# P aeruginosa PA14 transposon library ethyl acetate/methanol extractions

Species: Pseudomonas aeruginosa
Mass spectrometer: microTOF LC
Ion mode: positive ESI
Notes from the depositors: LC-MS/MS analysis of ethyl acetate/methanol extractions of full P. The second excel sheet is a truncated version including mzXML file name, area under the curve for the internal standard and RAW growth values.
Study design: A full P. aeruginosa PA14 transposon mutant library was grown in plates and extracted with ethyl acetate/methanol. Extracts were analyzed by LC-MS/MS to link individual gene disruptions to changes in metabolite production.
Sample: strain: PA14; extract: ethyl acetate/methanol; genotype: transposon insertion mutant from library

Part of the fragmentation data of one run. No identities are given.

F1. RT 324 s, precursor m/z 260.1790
Ion m/z | relative abundance
---: | ---:
133.0513 | 36.1
146.0680 | 15.1
147.0692 | 60.8
148.0658 | 18.7
169.0749 | 23.5
174.0589 | 17.5
175.0678 | 100.0
176.0719 | 24.1
186.0567 | 20.5
188.0734 | 30.7
189.0804 | 18.1
200.0650 | 15.7
201.0850 | 19.9
258.1516 | 21.1

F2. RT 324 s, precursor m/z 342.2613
Ion m/z | relative abundance
---: | ---:
147.0748 | 31.9
158.0555 | 44.0
159.0694 | 73.3
162.0550 | 67.2
172.0791 | 100.0
175.0610 | 32.8
186.0480 | 27.6
188.0705 | 55.2
210.0923 | 37.1
223.1050 | 25.9
258.1519 | 34.5
296.2996 | 43.1
324.2279 | 57.7
340.2343 | 59.5

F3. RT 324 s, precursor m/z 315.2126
Ion m/z | relative abundance
---: | ---:
104.0469 | 19.0
146.0614 | 24.5
162.0550 | 46.7
172.0802 | 19.6
175.0628 | 74.5
176.0717 | 21.2
186.0536 | 33.2
188.0707 | 100.0
198.0902 | 16.8
202.0883 | 16.8
214.0918 | 17.4
272.2043 | 23.4
296.3427 | 32.6
313.2550 | 16.8

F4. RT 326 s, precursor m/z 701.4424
Ion m/z | relative abundance
---: | ---:
169.0481 | 17.8
211.1350 | 13.1
239.1679 | 13.0
245.0385 | 8.8
315.1094 | 100.0
316.1154 | 11.7
317.1095 | 12.3
333.1187 | 17.6
409.2951 | 88.3
410.3017 | 17.8
503.2515 | 34.5
531.2693 | 11.4
555.3469 | 33.9
556.3541 | 14.9

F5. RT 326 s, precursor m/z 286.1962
Ion m/z | relative abundance
---: | ---:
146.0621 | 34.9
159.0726 | 19.7
174.0567 | 26.8
175.0667 | 56.8
176.0744 | 26.2
184.0837 | 20.5
186.0562 | 100.0
188.0693 | 51.1
189.0801 | 16.2
200.0753 | 11.4
202.0948 | 16.8
227.1312 | 7.8
228.0928 | 9.2
284.3395 | 8.4

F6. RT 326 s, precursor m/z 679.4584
Ion m/z | relative abundance
---: | ---:
85.0287 | 10.9
135.1185 | 14.5
147.0629 | 8.9
153.1299 | 94.2
163.1493 | 50.8
171.0685 | 9.4
171.1408 | 58.2
181.1596 | 100.0
189.1509 | 9.7
199.1716 | 87.8
201.0812 | 9.4
239.0947 | 19.3
275.1158 | 14.6
293.1235 | 15.5

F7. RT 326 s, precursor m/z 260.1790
Ion m/z | relative abundance
---: | ---:
115.0575 | 13.1
147.0671 | 27.4
147.9728 | 10.9
158.0555 | 23.4
159.0668 | 13.1
172.0717 | 18.8
175.0642 | 100.0
176.0661 | 13.7
186.0481 | 14.8
187.0580 | 12.6
188.0762 | 25.7
189.1096 | 12.6
199.0566 | 13.7
258.1314 | 15.4

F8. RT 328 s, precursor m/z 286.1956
Ion m/z | relative abundance
---: | ---:
146.0614 | 15.7
147.0717 | 18.3
174.0619 | 12.5
175.0647 | 81.2
176.0658 | 6.3
186.0558 | 100.0
187.0616 | 21.7
188.0725 | 28.9
189.0819 | 7.3
200.0710 | 18.6
201.0833 | 12.2
202.0901 | 15.4
228.1021 | 8.8
284.3318 | 13.7

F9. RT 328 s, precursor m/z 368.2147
Ion m/z | relative abundance
---: | ---:
95.0818 | 7.8
135.1151 | 8.5
142.1580 | 4.8
217.0439 | 6.5
249.2584 | 8.3
265.1208 | 5.3
273.1091 | 7.8
307.1968 | 10.0
324.3255 | 100.0
325.3358 | 26.1
354.3113 | 7.3
365.3011 | 6.8

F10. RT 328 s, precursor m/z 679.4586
Ion m/z | relative abundance
---: | ---:
135.1213 | 34.4
153.1289 | 100.0
154.1317 | 17.5
157.0552 | 18.1
163.1523 | 65.9
171.1395 | 46.5
181.1609 | 88.5
182.1673 | 19.9
189.1492 | 21.8
199.1713 | 68.6
201.0802 | 22.4
239.0932 | 44.7
275.1074 | 27.5
293.1292 | 26.3

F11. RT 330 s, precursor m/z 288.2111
Ion m/z | relative abundance
---: | ---:
146.0576 | 7.5
147.0697 | 8.5
175.0650 | 30.5
176.0714 | 14.7
186.0578 | 46.8
187.0605 | 12.8
188.0723 | 31.0
189.0814 | 13.4
200.0701 | 8.3
201.0758 | 6.6
202.0918 | 6.3
209.0712 | 4.9
214.0849 | 5.3
286.1815 | 100.0

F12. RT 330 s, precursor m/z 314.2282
Ion m/z | relative abundance
---: | ---:
130.0660 | 8.5
146.0638 | 24.5
149.9017 | 9.0
171.0731 | 9.0
174.0587 | 9.6
175.0639 | 100.0
176.0712 | 12.8
184.0710 | 12.2
186.0625 | 33.2
187.0608 | 8.5
188.0735 | 32.1
216.0872 | 10.8
260.0600 | 14.3
312.1976 | 14.9

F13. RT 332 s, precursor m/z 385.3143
Ion m/z | relative abundance
---: | ---:
95.0900 | 8.7
108.0901 | 6.4
115.0778 | 6.0
121.1032 | 8.0
133.1074 | 6.5
135.1151 | 5.8
137.1527 | 5.3
171.1445 | 4.9
185.1360 | 6.4
229.1814 | 4.9
307.0179 | 5.3
324.3282 | 100.0
325.3306 | 28.3
332.2190 | 5.3

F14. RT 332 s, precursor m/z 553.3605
Ion m/z | relative abundance
---: | ---:
169.0497 | 12.9
211.1340 | 90.7
212.1419 | 21.8
259.0945 | 12.5
270.1913 | 12.5
285.1630 | 12.1
357.1942 | 91.5
358.1918 | 15.7
383.1885 | 16.9
385.2095 | 13.3
407.2786 | 100.0
408.2826 | 48.4
409.2893 | 62.9
535.3499 | 13.3

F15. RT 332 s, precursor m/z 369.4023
Ion m/z | relative abundance
---: | ---:
142.1579 | 4.9
167.1820 | 4.3
203.0962 | 6.6
203.1779 | 4.3
227.1596 | 4.4
324.3278 | 100.0
325.3274 | 19.9

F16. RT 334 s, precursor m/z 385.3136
Ion m/z | relative abundance
---: | ---:
81.0719 | 5.6
85.1035 | 7.3
95.0879 | 6.7
97.1015 | 5.4
122.1082 | 5.4
137.1302 | 10.3
161.1353 | 5.2
232.1240 | 5.4
265.0894 | 5.6
273.0983 | 5.6
307.1518 | 5.6
324.3259 | 100.0
325.3345 | 23.2
351.3417 | 6.3

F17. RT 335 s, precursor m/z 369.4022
Ion m/z | relative abundance
---: | ---:
158.0631 | 4.3
324.3289 | 100.0
325.3278 | 21.8
331.1973 | 4.2

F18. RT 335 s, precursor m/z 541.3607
Ion m/z | relative abundance
---: | ---:
102.0861 | 14.8
187.0599 | 21.5
197.1184 | 18.2
211.1322 | 22.0
225.1437 | 17.7
243.1554 | 16.9
340.3203 | 65.9
341.3294 | 22.8
357.1884 | 20.3
358.1761 | 14.3
371.1862 | 13.1
395.2756 | 100.0
497.2704 | 17.7
531.6396 | 13.9

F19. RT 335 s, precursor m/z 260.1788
Ion m/z | relative abundance
---: | ---:
133.0558 | 17.9
147.0667 | 95.2
157.1110 | 17.2
175.0634 | 100.0
176.0667 | 31.7
186.0560 | 74.5
187.0575 | 31.7
188.0671 | 27.6
200.0645 | 17.2
203.0779 | 16.6
258.1479 | 30.4

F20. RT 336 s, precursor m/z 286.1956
Ion m/z | relative abundance
---: | ---:
146.0605 | 15.4
147.0724 | 17.8
159.0661 | 6.4
174.0575 | 17.8
175.0625 | 42.2
176.0649 | 6.1
184.0759 | 8.1
186.0543 | 100.0
187.0556 | 15.1
188.0715 | 29.2
189.0865 | 5.9
200.0782 | 8.9
202.0835 | 10.0
215.0852 | 9.2

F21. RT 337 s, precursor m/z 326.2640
Ion m/z | relative abundance
---: | ---:
92.0483 | 44.8
124.9914 | 43.4
136.0647 | 36.9
159.0695 | 100.0
159.9516 | 80.3
160.0806 | 32.9
172.0784 | 85.6
184.0738 | 71.0
185.0863 | 60.5
202.1068 | 38.2
211.1095 | 40.8
225.0983 | 38.2
271.0897 | 35.5
272.1086 | 35.5

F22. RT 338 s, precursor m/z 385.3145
Ion m/z | relative abundance
---: | ---:
83.0521 | 5.4
95.0861 | 17.0
107.0874 | 4.5
119.0864 | 8.2
135.1171 | 7.2
153.1281 | 9.5
161.1388 | 4.1
171.1359 | 8.4
212.1323 | 7.2
258.2534 | 4.4
324.3263 | 100.0
325.3271 | 26.1
326.3314 | 4.7
382.3350 | 5.0

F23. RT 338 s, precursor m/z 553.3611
Ion m/z | relative abundance
---: | ---:
169.0445 | 19.4
211.1344 | 64.2
212.1416 | 13.3
239.1614 | 14.1
339.6835 | 11.0
357.1918 | 100.0
358.1902 | 34.0
383.2030 | 10.2
385.2270 | 18.9
407.2761 | 95.7
408.2675 | 21.5
409.2933 | 46.5
410.2919 | 12.3
479.2804 | 9.7

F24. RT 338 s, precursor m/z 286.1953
Ion m/z | relative abundance
---: | ---:
146.0584 | 20.8
147.0683 | 24.6
159.0662 | 14.9
174.0571 | 27.7
175.0643 | 100.0
176.0695 | 14.2
183.0688 | 12.1
184.0705 | 11.8
186.0595 | 64.0
187.0601 | 29.4
188.0680 | 37.4
200.0700 | 14.2
201.0662 | 11.8
202.0969 | 11.8

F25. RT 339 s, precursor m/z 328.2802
Ion m/z | relative abundance
---: | ---:
159.0697 | 20.4
172.0834 | 12.7
184.0791 | 28.1
185.0837 | 23.6
186.0963 | 17.2
186.2126 | 7.7
195.1098 | 8.0
198.0858 | 8.5
203.0958 | 11.9
212.1087 | 7.5
229.1135 | 8.2
281.1191 | 9.5
326.2474 | 100.0
326.3741 | 7.2

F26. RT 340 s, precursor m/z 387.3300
Ion m/z | relative abundance
---: | ---:
85.0919 | 4.9
95.0881 | 10.9
121.0964 | 4.1
153.1310 | 12.2
175.0694 | 4.6
181.1598 | 5.4
201.1121 | 5.5
256.1791 | 4.1
324.3290 | 100.0
325.3282 | 32.3

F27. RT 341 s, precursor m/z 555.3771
Ion m/z | relative abundance
---: | ---:
211.1324 | 47.8
212.1374 | 12.7
234.1293 | 14.6
237.1472 | 20.1
239.1636 | 25.5
244.1376 | 11.8
357.1924 | 75.5
386.2297 | 12.4
401.8675 | 12.4
407.2706 | 21.0
409.2910 | 100.0
410.3019 | 19.1
535.3193 | 17.8
553.3346 | 36.0

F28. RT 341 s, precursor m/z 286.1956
Ion m/z | relative abundance
---: | ---:
146.0535 | 14.3
147.0613 | 8.2
159.0723 | 18.5
172.0716 | 9.8
174.0524 | 8.4
175.0656 | 79.9
176.0690 | 10.3
186.0566 | 100.0
188.0708 | 41.2
196.0821 | 10.5
200.0665 | 19.2
202.0896 | 12.4
214.0896 | 15.7
226.1236 | 10.5

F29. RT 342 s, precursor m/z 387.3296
Ion m/z | relative abundance
---: | ---:
69.0812 | 6.6
71.0820 | 5.5
107.0782 | 4.8
121.1032 | 5.0
135.1151 | 6.0
153.1241 | 4.6
163.1519 | 10.1
181.1631 | 11.9
199.1911 | 5.5
324.3255 | 100.0
325.3282 | 23.5
329.2747 | 5.5
350.9717 | 5.8
385.2277 | 6.9

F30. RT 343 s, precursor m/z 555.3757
Ion m/z | relative abundance
---: | ---:
187.0565 | 18.3
211.1317 | 65.9
212.1327 | 10.1
237.1473 | 9.9
239.1640 | 16.4
249.1376 | 9.4
313.1047 | 9.9
357.1914 | 89.5
358.1906 | 15.6
385.2201 | 29.8
407.2771 | 17.9
409.2924 | 100.0
410.2929 | 10.7
411.2053 | 9.6
